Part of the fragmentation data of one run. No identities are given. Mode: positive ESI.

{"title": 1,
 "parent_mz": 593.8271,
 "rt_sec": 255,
 "peaks": {"585.318": 100, "585.819": 65, "563.323": 43, "593.831": 41, "227.139": 31, "563.823": 24, "586.320": 19, "298.178": 15, "564.326": 8, "199.144": 7, "133.061": 5, "405.135": 5, "472.251": 4, "586.818": 4, "436.734": 4, "228.140": 4, "369.212": 4, "554.814": 3, "554.322": 3, "576.807": 3, "402.141": 3, "564.827": 3, "450.256": 3, "577.310": 2, "341.143": 2, "129.101": 2, "541.308": 2, "570.329": 2}}

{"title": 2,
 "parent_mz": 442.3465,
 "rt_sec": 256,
 "peaks": {"230.139": 100, "357.180": 98, "164.107": 57, "405.202": 44, "173.092": 40, "212.128": 27, "254.099": 26, "387.191": 23, "358.183": 23, "244.096": 22, "129.101": 19, "196.134": 18, "406.205": 18, "120.080": 17, "423.212": 17, "279.171": 14, "128.106": 14, "234.111": 13, "292.116": 13, "96.044": 12, "194.117": 12, "114.090": 11, "157.096": 10, "104.051": 9, "165.112": 9, "166.087": 9, "359.196": 9, "388.194": 9}}

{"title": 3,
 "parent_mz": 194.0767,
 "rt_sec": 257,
 "peaks": {"120.080": 100, "107.048": 96, "106.064": 32, "103.054": 29, "154.072": 16, "148.075": 15, "191.085": 14, "98.058": 12, "105.069": 9, "164.106": 7, "118.063": 7, "141.137": 7, "121.082": 7, "146.059": 7, "105.055": 7, "100.074": 6, "108.051": 6, "149.105": 6, "107.071": 6, "143.037": 6, "194.080": 5, "135.044": 5, "163.086": 5, "189.068": 5, "149.081": 5, "95.048": 4, "124.111": 4, "98.974": 4}}

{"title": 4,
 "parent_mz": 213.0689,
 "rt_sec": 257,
 "peaks": {"211.144": 100, "164.070": 56, "114.090": 32, "210.022": 25, "98.058": 17, "120.080": 16, "183.150": 14, "138.127": 11, "173.038": 9, "126.036": 9, "165.074": 8, "124.989": 8, "124.027": 8, "154.074": 8, "101.024": 7, "137.047": 7, "100.038": 7, "134.026": 6, "187.027": 6, "195.060": 6, "142.997": 6, "211.028": 5, "145.016": 5, "197.035": 5, "169.087": 4, "183.027": 4, "105.068": 4, "166.087": 4}}

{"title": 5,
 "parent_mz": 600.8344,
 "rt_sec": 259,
 "peaks": {"592.325": 100, "592.826": 57, "600.838": 45, "570.330": 38, "570.831": 22, "593.327": 20, "227.139": 19, "298.176": 12, "571.333": 8, "593.829": 5, "561.820": 4, "199.144": 4, "561.325": 3, "583.813": 3, "548.317": 3, "133.060": 3, "369.213": 2, "228.142": 2, "479.260": 2, "562.321": 2}}

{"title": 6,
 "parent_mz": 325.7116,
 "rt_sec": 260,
 "peaks": {"226.155": 100, "129.101": 94, "269.173": 54, "169.133": 48, "116.070": 31, "197.129": 15, "244.165": 13, "227.157": 10, "104.052": 7, "120.080": 7, "130.104": 6, "150.058": 5, "146.064": 5, "221.129": 4, "98.059": 4, "211.145": 4, "170.136": 3, "270.177": 3, "134.026": 3, "133.031": 3, "183.149": 2, "152.946": 2, "129.068": 2, "268.143": 2, "130.065": 2, "170.956": 2}}

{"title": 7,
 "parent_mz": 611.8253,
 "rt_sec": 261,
 "peaks": {"584.333": 100, "606.330": 84, "606.830": 62, "584.835": 51, "603.315": 39, "585.337": 25, "607.328": 21, "603.817": 20, "227.139": 18, "188.093": 15, "259.112": 14, "170.080": 13, "562.322": 13, "590.327": 12, "575.817": 12, "298.177": 11, "611.834": 10, "286.167": 10, "600.325": 10, "600.821": 9, "607.831": 9, "171.112": 8, "512.266": 7, "581.823": 7, "128.070": 7, "609.267": 7, "513.245": 7, "133.062": 6}}

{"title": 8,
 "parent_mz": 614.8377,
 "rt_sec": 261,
 "peaks": {"606.328": 100, "584.335": 82, "606.829": 68, "584.836": 52, "614.843": 45, "607.330": 33, "585.336": 25, "227.139": 22, "607.827": 18, "603.816": 18, "603.316": 14, "576.323": 14, "575.821": 12, "101.069": 12, "611.344": 11, "298.177": 10, "581.814": 10, "470.241": 9, "197.128": 9, "274.137": 9, "597.817": 9, "570.341": 8, "512.279": 8, "612.340": 8, "562.825": 8, "562.321": 7, "284.141": 7, "608.334": 7}}

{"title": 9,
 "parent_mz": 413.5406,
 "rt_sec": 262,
 "peaks": {"133.085": 100, "177.111": 52, "379.244": 27, "325.717": 17, "379.747": 17, "387.242": 13, "136.075": 11, "130.065": 11, "221.139": 10, "134.089": 8, "326.214": 8, "134.028": 7, "132.101": 7, "110.070": 7, "127.086": 7, "235.146": 7, "407.870": 6, "155.080": 6, "372.233": 6, "327.206": 6, "102.052": 6, "129.102": 6, "388.205": 5, "410.185": 5, "411.694": 5, "396.235": 5, "411.232": 5, "131.069": 5}}

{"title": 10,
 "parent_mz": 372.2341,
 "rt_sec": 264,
 "peaks": {"372.238": 100, "279.198": 34, "279.699": 9, "188.070": 7, "159.092": 6, "230.165": 4, "126.102": 4, "205.097": 3, "342.713": 3, "256.212": 2, "115.085": 2, "239.187": 2, "256.196": 2, "112.086": 2, "301.235": 2, "280.199": 2, "253.167": 1, "363.725": 1, "130.065": 1, "221.158": 1, "284.208": 1, "140.081": 1, "355.212": 1, "146.059": 1, "341.215": 1, "189.074": 1, "270.194": 1, "283.224": 1}}

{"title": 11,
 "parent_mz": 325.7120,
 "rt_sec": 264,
 "peaks": {"226.155": 100, "129.101": 90, "269.173": 51, "169.134": 45, "116.070": 27, "197.128": 19, "227.157": 15, "150.058": 13, "244.165": 12, "104.052": 11, "146.062": 9, "98.059": 7, "130.105": 6, "120.080": 6, "183.149": 5, "211.144": 5, "270.175": 5, "133.031": 4, "100.111": 4, "128.070": 4, "325.715": 4, "170.137": 3, "188.071": 3, "174.057": 3, "115.085": 3, "126.054": 3, "112.086": 2, "170.059": 2}}

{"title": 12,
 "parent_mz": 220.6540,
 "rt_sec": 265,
 "peaks": {"191.086": 100, "192.092": 61, "134.957": 28, "108.067": 27, "120.042": 23, "193.096": 22, "177.140": 21, "135.092": 20, "121.074": 17, "131.048": 15, "148.074": 15, "178.031": 13, "107.050": 12, "161.109": 12, "130.066": 12, "106.064": 12, "176.073": 12, "147.044": 12, "134.026": 11, "217.096": 11, "101.016": 10, "103.053": 10, "166.089": 10, "219.118": 10, "109.074": 10, "124.020": 10, "138.053": 10, "117.064": 9}}

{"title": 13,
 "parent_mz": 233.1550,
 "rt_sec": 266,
 "peaks": {"220.144": 100, "114.037": 53, "213.046": 47, "177.139": 39, "101.004": 39, "145.043": 38, "162.123": 35, "104.015": 32, "194.164": 28, "135.988": 24, "173.072": 20, "112.086": 18, "120.044": 18, "174.056": 17, "173.042": 15, "127.087": 15, "146.060": 14, "128.106": 14, "136.112": 14, "123.091": 11, "221.147": 11, "220.086": 10, "121.029": 10, "99.011": 10, "159.091": 10, "129.103": 9, "190.998": 9, "149.069": 9}}

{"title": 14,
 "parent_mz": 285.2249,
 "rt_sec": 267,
 "peaks": {"100.111": 100, "221.092": 23, "230.197": 20, "220.088": 17, "128.107": 14, "192.093": 11, "114.092": 10, "193.097": 9, "213.162": 7, "177.065": 7, "156.101": 7, "185.165": 6, "227.176": 6, "142.086": 6, "120.080": 6, "101.115": 5, "211.146": 5, "205.101": 4, "269.130": 4, "231.199": 4, "199.180": 4, "203.087": 4, "206.104": 4, "236.116": 4, "227.117": 3, "271.108": 3, "131.129": 3, "149.071": 3}}

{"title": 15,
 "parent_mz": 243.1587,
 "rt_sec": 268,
 "peaks": {"239.151": 100, "136.111": 95, "195.161": 58, "130.064": 43, "240.153": 27, "178.134": 27, "159.092": 26, "188.071": 24, "146.059": 21, "137.114": 20, "204.113": 18, "105.069": 18, "112.086": 16, "114.036": 14, "196.163": 14, "162.973": 13, "233.159": 13, "170.061": 12, "115.086": 11, "101.005": 11, "161.107": 11, "153.137": 10, "120.081": 10, "126.102": 9, "174.080": 8, "124.038": 8, "181.048": 6, "144.080": 6}}

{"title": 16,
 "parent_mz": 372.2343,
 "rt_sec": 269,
 "peaks": {"372.237": 100, "279.198": 32, "279.699": 8, "188.071": 6, "159.091": 6, "126.102": 4, "223.157": 3, "205.097": 2, "270.193": 2, "112.086": 2, "342.714": 2, "287.219": 2, "225.171": 2, "256.195": 2, "242.198": 2, "280.200": 1, "363.725": 1, "239.151": 1, "214.150": 1, "115.086": 1, "269.208": 1, "146.059": 1, "140.082": 1, "341.217": 1, "189.074": 1, "343.216": 1, "130.065": 1, "351.226": 1}}

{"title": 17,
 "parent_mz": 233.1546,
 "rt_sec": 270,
 "peaks": {"213.047": 100, "114.036": 88, "132.102": 83, "159.092": 65, "101.004": 64, "145.043": 63, "220.147": 63, "104.015": 55, "135.988": 52, "231.080": 44, "181.046": 44, "162.122": 42, "231.170": 40, "203.084": 38, "185.165": 37, "220.090": 33, "230.079": 33, "120.080": 32, "208.045": 31, "214.130": 28, "126.102": 27, "146.058": 27, "112.086": 25, "129.100": 24, "158.086": 24, "100.074": 23, "120.045": 23, "182.102": 23}}

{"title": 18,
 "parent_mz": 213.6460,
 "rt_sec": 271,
 "peaks": {"211.144": 100, "98.059": 34, "183.150": 25, "155.153": 17, "121.082": 17, "138.127": 16, "154.073": 15, "114.090": 14, "168.101": 12, "195.092": 12, "105.068": 11, "167.061": 10, "122.085": 10, "120.080": 9, "106.997": 8, "135.093": 8, "150.052": 8, "103.054": 7, "175.054": 7, "172.072": 7, "123.116": 6, "141.068": 6, "155.089": 6, "197.126": 6, "132.101": 6, "166.122": 6, "211.172": 6, "125.046": 5}}

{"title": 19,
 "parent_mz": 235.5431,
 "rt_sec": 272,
 "peaks": {"136.111": 100, "120.080": 95, "195.161": 34, "204.113": 22, "129.102": 20, "120.045": 19, "220.087": 19, "114.036": 18, "192.101": 18, "178.134": 18, "161.107": 17, "159.092": 15, "133.031": 13, "133.103": 13, "145.042": 13, "166.086": 12, "204.083": 12, "157.065": 12, "105.068": 10, "124.040": 10, "178.032": 10, "132.081": 9, "134.029": 9, "177.138": 9, "124.057": 8, "95.058": 8, "134.096": 8, "103.055": 7}}

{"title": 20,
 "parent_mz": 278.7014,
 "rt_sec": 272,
 "peaks": {"220.088": 100, "192.093": 34, "205.101": 22, "221.093": 20, "235.112": 18, "203.085": 12, "120.080": 11, "131.049": 6, "193.097": 5, "204.091": 5, "191.084": 5, "219.079": 4, "142.040": 4, "231.080": 4, "177.066": 3, "277.156": 3, "263.105": 3, "105.031": 2, "206.105": 2, "236.115": 2}}

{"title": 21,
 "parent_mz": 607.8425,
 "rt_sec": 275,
 "peaks": {"599.333": 100, "599.834": 59, "607.846": 45, "577.338": 41, "577.840": 22, "600.336": 22, "241.155": 19, "312.192": 11, "578.341": 7, "600.837": 6, "568.829": 4, "213.159": 4, "227.139": 3, "568.333": 3, "590.822": 3, "133.060": 3, "555.325": 3, "242.158": 2, "569.328": 2, "479.260": 2, "383.228": 2, "578.841": 2}}

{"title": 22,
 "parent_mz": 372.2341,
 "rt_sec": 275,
 "peaks": {"372.237": 100, "279.198": 32, "279.699": 9, "188.070": 7, "159.092": 6, "363.724": 6, "342.714": 4, "112.086": 4, "225.171": 3, "205.097": 3, "214.144": 3, "270.193": 3, "253.165": 2, "223.157": 2, "183.149": 2, "271.185": 2, "364.226": 2, "157.108": 2, "242.197": 2, "343.216": 2, "280.200": 2, "115.086": 1, "256.195": 1, "288.203": 1, "287.219": 1, "367.245": 1, "140.081": 1, "130.064": 1}}

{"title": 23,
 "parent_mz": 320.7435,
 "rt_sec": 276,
 "peaks": {"114.091": 100, "142.086": 98, "315.250": 82, "213.160": 41, "185.164": 35, "319.090": 23, "316.251": 21, "202.165": 16, "162.972": 13, "188.072": 12, "298.222": 10, "120.080": 9, "131.084": 9, "143.086": 9, "115.093": 8, "128.068": 8, "128.105": 8, "320.744": 7, "114.053": 7, "136.075": 7, "185.135": 7, "105.069": 6, "100.075": 6, "152.946": 6, "199.143": 6, "230.197": 6, "172.060": 6, "134.026": 5}}

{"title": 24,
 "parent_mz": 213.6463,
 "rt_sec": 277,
 "peaks": {"211.145": 100, "98.058": 81, "114.090": 50, "183.149": 34, "112.085": 32, "138.126": 30, "154.073": 24, "120.081": 21, "105.068": 21, "132.081": 19, "122.085": 16, "138.999": 16, "155.156": 16, "121.075": 14, "212.100": 13, "128.058": 13, "125.027": 12, "150.056": 11, "156.083": 11, "209.106": 11, "97.064": 11, "115.054": 11, "117.057": 11, "141.068": 11, "143.049": 11, "95.058": 10, "185.069": 10, "143.016": 10}}

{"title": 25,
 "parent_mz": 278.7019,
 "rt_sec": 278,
 "peaks": {"220.088": 100, "192.093": 29, "205.101": 19, "221.093": 14, "203.086": 13, "151.038": 13, "235.111": 13, "120.080": 8, "191.085": 6, "126.102": 6, "130.065": 5, "193.096": 5, "204.092": 5, "112.087": 5, "188.070": 5, "115.085": 4, "277.155": 4, "146.059": 4, "190.078": 4, "159.092": 3, "206.104": 3, "256.213": 3, "151.086": 3, "111.042": 3, "263.205": 3, "202.077": 3, "263.108": 3, "236.118": 3}}

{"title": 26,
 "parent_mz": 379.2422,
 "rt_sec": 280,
 "peaks": {"379.245": 100, "286.206": 31, "286.707": 9, "188.070": 7, "159.092": 6, "126.102": 4, "230.165": 3, "205.097": 3, "256.213": 2, "112.086": 2, "239.186": 2, "349.721": 2, "370.732": 2, "284.208": 2, "287.208": 2, "301.234": 2, "115.086": 1, "253.166": 1, "263.203": 1, "277.693": 1, "140.081": 1, "362.219": 1, "221.158": 1, "283.224": 1, "288.203": 1, "130.065": 1, "189.074": 1, "222.160": 1}}

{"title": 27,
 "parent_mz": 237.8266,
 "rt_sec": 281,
 "peaks": {"159.092": 100, "188.071": 58, "130.064": 38, "112.086": 37, "157.108": 34, "132.080": 31, "146.059": 24, "174.135": 19, "126.101": 17, "170.061": 14, "183.150": 13, "160.095": 13, "158.084": 13, "115.086": 13, "225.172": 11, "188.151": 9, "218.150": 9, "144.080": 9, "142.065": 8, "215.143": 8, "189.073": 8, "97.075": 7, "120.080": 7, "221.161": 6, "118.063": 6, "217.087": 6, "98.058": 5, "191.119": 5}}

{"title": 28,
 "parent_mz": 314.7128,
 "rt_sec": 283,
 "peaks": {"114.090": 100, "142.086": 72, "213.159": 31, "188.176": 19, "314.716": 18, "185.165": 14, "188.070": 9, "115.093": 9, "143.089": 7, "150.129": 6, "196.132": 6, "126.102": 5, "205.097": 5, "301.259": 5, "171.149": 5, "130.065": 5, "159.092": 5, "237.831": 4, "220.167": 3, "214.162": 3, "227.175": 3, "263.204": 3, "146.059": 3, "100.074": 3, "286.208": 3, "253.164": 2, "112.086": 2, "221.160": 2}}

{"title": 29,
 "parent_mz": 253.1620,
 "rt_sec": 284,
 "peaks": {"188.071": 100, "130.064": 86, "159.092": 64, "237.831": 62, "126.102": 40, "188.151": 40, "170.060": 34, "112.086": 33, "146.059": 32, "221.160": 29, "115.086": 29, "238.165": 26, "132.080": 21, "239.187": 13, "189.074": 12, "118.064": 11, "225.170": 11, "205.097": 11, "144.080": 10, "142.064": 10, "154.097": 10, "131.068": 9, "114.102": 8, "97.075": 8, "160.095": 7, "130.097": 6, "222.160": 6, "140.081": 5}}

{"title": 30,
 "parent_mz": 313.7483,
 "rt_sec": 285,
 "peaks": {"114.090": 100, "142.086": 96, "213.160": 44, "188.176": 29, "185.165": 20, "313.752": 11, "301.260": 11, "196.133": 9, "220.168": 7, "143.089": 7, "115.093": 6, "171.149": 6, "214.163": 6, "150.129": 6, "227.175": 5, "189.178": 3, "100.075": 2, "186.168": 2}}

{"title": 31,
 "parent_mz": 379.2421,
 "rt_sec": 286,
 "peaks": {"379.245": 100, "286.206": 31, "286.707": 9, "188.070": 6, "159.092": 5, "230.165": 3, "205.097": 3, "126.102": 3, "256.213": 2, "349.721": 2, "370.732": 2, "112.086": 2, "239.186": 1, "263.203": 1, "287.208": 1, "284.208": 1, "253.166": 1, "301.234": 1, "115.086": 1, "277.693": 1, "362.219": 1, "173.081": 1, "221.158": 1, "130.065": 1, "193.097": 1, "140.081": 1, "283.224": 1, "149.070": 1}}

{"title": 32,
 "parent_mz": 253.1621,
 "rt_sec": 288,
 "peaks": {"188.071": 100, "130.064": 87, "237.831": 79, "159.092": 59, "188.150": 43, "126.102": 42, "112.086": 34, "238.165": 33, "115.086": 33, "221.160": 33, "146.059": 32, "170.060": 32, "132.080": 22, "253.166": 15, "189.074": 13, "205.097": 12, "118.065": 11, "239.186": 11, "144.080": 11, "142.065": 10, "114.101": 10, "131.069": 10, "154.096": 9, "225.171": 9, "130.097": 7, "160.095": 7, "97.075": 7, "140.081": 7}}

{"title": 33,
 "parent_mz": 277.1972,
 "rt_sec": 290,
 "peaks": {"220.088": 100, "192.093": 30, "203.086": 19, "205.101": 18, "235.113": 16, "221.092": 9, "263.107": 6, "191.087": 5, "202.078": 5, "204.092": 5, "105.032": 5, "193.097": 4, "130.065": 4, "188.069": 3, "231.081": 3, "197.130": 3, "126.102": 3, "142.039": 3, "115.052": 2, "154.095": 2, "170.061": 2, "190.079": 2, "112.086": 2}}

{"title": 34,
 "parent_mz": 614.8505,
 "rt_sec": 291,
 "peaks": {"606.341": 100, "606.842": 59, "584.346": 44, "614.854": 41, "584.847": 26, "607.345": 20, "241.155": 15, "255.170": 11, "585.349": 10, "312.191": 9, "610.311": 7, "326.208": 7, "611.315": 7, "607.844": 7, "575.836": 6, "575.342": 5, "213.159": 4, "133.060": 4, "597.827": 3, "562.335": 3, "576.338": 3, "585.850": 3, "227.175": 3, "486.268": 2, "379.246": 2, "313.197": 2, "383.228": 2, "540.815": 2}}

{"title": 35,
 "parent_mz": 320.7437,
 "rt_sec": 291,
 "peaks": {"114.090": 100, "142.086": 66, "185.128": 56, "298.213": 42, "157.133": 21, "230.197": 15, "320.746": 12, "213.169": 11, "299.216": 7, "130.066": 7, "185.164": 7, "133.061": 7, "162.972": 6, "131.126": 6, "143.088": 5, "129.067": 5, "186.132": 5, "188.069": 5, "147.080": 5, "155.070": 5, "152.946": 4, "107.049": 4, "119.085": 4, "111.044": 4, "159.093": 4, "131.049": 4, "214.172": 4, "137.046": 3}}

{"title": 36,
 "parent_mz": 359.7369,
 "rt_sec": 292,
 "peaks": {"359.741": 100, "286.206": 34, "120.080": 13, "220.089": 11, "286.707": 11, "126.102": 9, "134.026": 9, "166.087": 7, "112.085": 5, "114.090": 5, "256.213": 5, "230.165": 5, "235.112": 4, "185.131": 4, "129.102": 4, "287.208": 4, "330.217": 4, "136.074": 4, "253.162": 4, "269.129": 4, "205.099": 4, "263.107": 4, "126.055": 4, "193.060": 4, "157.064": 3, "201.125": 3, "221.095": 3, "283.224": 3}}

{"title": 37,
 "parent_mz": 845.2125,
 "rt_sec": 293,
 "peaks": {"348.070": 100, "136.061": 80, "349.072": 12, "540.033": 8, "410.026": 5, "845.213": 4, "137.063": 4, "633.214": 3, "215.139": 3, "350.075": 3, "97.027": 2, "385.136": 2}}

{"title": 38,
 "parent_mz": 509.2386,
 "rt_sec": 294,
 "peaks": {"243.088": 100, "509.236": 30, "311.053": 26, "242.081": 24, "122.059": 24, "211.144": 22, "183.149": 21, "244.093": 19, "120.080": 16, "393.185": 8, "129.102": 8, "397.243": 7, "245.128": 7, "295.130": 7, "156.100": 7, "392.178": 7, "245.094": 6, "110.069": 5, "128.108": 5, "121.083": 4, "218.137": 4, "160.041": 4, "379.246": 4, "506.264": 4, "263.139": 4, "128.069": 4, "293.042": 4, "217.133": 3}}

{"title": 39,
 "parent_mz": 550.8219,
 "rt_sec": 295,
 "peaks": {"133.085": 100, "177.112": 32, "134.089": 11, "221.137": 5, "131.070": 5, "142.087": 4, "178.114": 4, "114.091": 4, "334.763": 3, "117.089": 3, "343.283": 3, "265.166": 3, "326.244": 2, "175.096": 2, "213.160": 2, "547.332": 2}}

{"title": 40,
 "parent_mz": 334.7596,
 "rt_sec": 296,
 "peaks": {"114.090": 100, "142.086": 84, "213.160": 45, "326.245": 41, "185.165": 40, "230.197": 16, "334.763": 13, "327.248": 8, "115.094": 7, "143.089": 6, "214.164": 6, "131.128": 5, "100.074": 4, "186.168": 4, "188.176": 3, "196.134": 2, "227.175": 2}}

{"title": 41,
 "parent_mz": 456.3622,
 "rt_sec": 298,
 "peaks": {"114.090": 100, "456.366": 91, "142.086": 64, "343.282": 43, "334.763": 28, "335.264": 16, "326.249": 14, "185.165": 13, "120.080": 12, "213.162": 8, "134.025": 7, "159.092": 7, "230.198": 7, "344.287": 7, "183.149": 6, "240.179": 6, "189.086": 5, "157.062": 5, "226.106": 5, "229.101": 5, "143.089": 5, "220.087": 5, "130.085": 5, "188.071": 5, "116.068": 4, "335.768": 4, "129.101": 4, "327.247": 4}}

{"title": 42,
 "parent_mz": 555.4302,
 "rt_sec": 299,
 "peaks": {"555.433": 100, "114.090": 38, "213.159": 30, "142.086": 28, "326.245": 23, "343.280": 21, "334.763": 20, "128.107": 9, "104.051": 8, "131.048": 7, "156.100": 6, "120.079": 6, "185.165": 6, "129.102": 5, "175.074": 5, "233.092": 5, "143.089": 5, "170.081": 5, "147.079": 5, "251.079": 5, "335.269": 5, "250.052": 4, "456.362": 4, "361.189": 4, "200.071": 4, "160.080": 4, "344.288": 4, "136.065": 4}}

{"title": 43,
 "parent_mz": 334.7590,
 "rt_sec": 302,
 "peaks": {"114.090": 100, "142.086": 94, "213.161": 56, "326.245": 55, "185.165": 48, "334.763": 24, "230.198": 19, "327.248": 10, "214.164": 7, "143.089": 7, "115.094": 6, "100.075": 5, "131.129": 5, "186.168": 5, "188.176": 3, "196.134": 3, "227.176": 2, "231.200": 2, "240.182": 2}}

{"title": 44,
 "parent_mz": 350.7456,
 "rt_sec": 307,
 "peaks": {"118.067": 100, "343.282": 53, "114.090": 36, "217.137": 33, "142.086": 31, "350.749": 15, "245.132": 10, "213.163": 10, "344.284": 9, "230.197": 9, "326.246": 9, "119.071": 6, "185.165": 5, "120.064": 4, "218.140": 3, "143.089": 3, "173.042": 2, "115.094": 2}}

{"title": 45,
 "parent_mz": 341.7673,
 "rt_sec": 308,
 "peaks": {"114.090": 100, "142.086": 82, "227.175": 30, "340.259": 28, "199.180": 27, "230.197": 16, "341.771": 13, "100.111": 11, "185.164": 10, "326.253": 10, "213.166": 8, "128.106": 7, "143.089": 6, "115.094": 6, "156.102": 5, "131.129": 5, "228.179": 4, "188.176": 3, "240.182": 2, "200.184": 2}}

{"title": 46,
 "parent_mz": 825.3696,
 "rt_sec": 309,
 "peaks": {"443.202": 100, "444.206": 26, "268.155": 17, "250.144": 14, "425.192": 13, "232.133": 8, "407.181": 7, "445.209": 5, "215.107": 4, "426.193": 4, "233.117": 4, "251.147": 4, "269.157": 3, "390.155": 2}}

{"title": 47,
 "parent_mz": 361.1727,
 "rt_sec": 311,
 "peaks": {"114.090": 100, "142.086": 44, "100.111": 37, "128.106": 13, "118.068": 12, "245.142": 9, "111.080": 9, "220.088": 9, "134.026": 8, "115.093": 7, "156.101": 7, "104.052": 6, "227.175": 6, "262.171": 6, "185.165": 5, "199.182": 5, "132.083": 5, "143.087": 4, "343.282": 4, "340.263": 4, "101.113": 4, "111.044": 4, "217.138": 4, "136.074": 4, "211.144": 4, "192.093": 3, "221.092": 3, "134.046": 3}}

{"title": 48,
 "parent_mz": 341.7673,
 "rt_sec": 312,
 "peaks": {"100.111": 100, "114.090": 56, "142.086": 49, "128.106": 28, "340.260": 26, "185.165": 23, "213.161": 22, "156.101": 19, "227.175": 18, "341.771": 17, "230.197": 14, "199.181": 12, "326.248": 10, "101.114": 7, "131.129": 4, "115.094": 4, "143.089": 3, "100.074": 3, "340.179": 3, "214.165": 3, "186.168": 3, "188.175": 2, "228.179": 2}}

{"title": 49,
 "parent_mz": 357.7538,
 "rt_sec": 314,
 "peaks": {"100.111": 100, "114.090": 45, "142.085": 38, "133.085": 30, "128.106": 27, "340.260": 19, "213.160": 18, "156.102": 18, "122.064": 17, "185.165": 17, "118.067": 15, "199.180": 14, "357.757": 14, "227.176": 12, "343.281": 11, "99.043": 10, "262.169": 10, "111.043": 10, "245.142": 10, "134.027": 9, "144.078": 8, "100.051": 7, "326.245": 7, "155.069": 7, "177.111": 7, "101.114": 6, "131.130": 5, "129.053": 5}}

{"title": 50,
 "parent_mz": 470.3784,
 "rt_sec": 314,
 "peaks": {"263.139": 100, "114.090": 93, "360.192": 93, "470.383": 86, "211.143": 72, "343.280": 56, "100.111": 36, "233.130": 36, "126.054": 33, "158.066": 33, "341.772": 31, "142.084": 31, "128.119": 30, "98.059": 30, "213.160": 30, "183.148": 30, "134.027": 25, "361.197": 24, "127.106": 23, "128.070": 23, "136.063": 22, "214.113": 21, "107.048": 20, "248.032": 20, "96.042": 19, "245.128": 19, "212.143": 19, "188.070": 18}}

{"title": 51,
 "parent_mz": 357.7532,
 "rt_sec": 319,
 "peaks": {"118.068": 100, "343.281": 48, "100.111": 46, "142.086": 41, "114.091": 37, "357.756": 20, "231.153": 19, "217.136": 14, "156.101": 12, "340.260": 11, "133.085": 11, "213.162": 11, "128.106": 11, "230.197": 10, "185.165": 9, "227.175": 9, "144.077": 8, "344.285": 8, "166.090": 8, "259.148": 8, "245.134": 6, "119.070": 6, "199.181": 6, "177.112": 5, "188.104": 4, "101.114": 4, "262.170": 4, "326.251": 4}}

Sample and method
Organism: Photorhabdus or Xenorhabdus
Mass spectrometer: impact
Preparation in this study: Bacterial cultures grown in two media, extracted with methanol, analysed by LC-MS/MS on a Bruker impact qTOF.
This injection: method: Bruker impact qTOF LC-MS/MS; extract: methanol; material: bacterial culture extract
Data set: PhotoXeno Thai screen
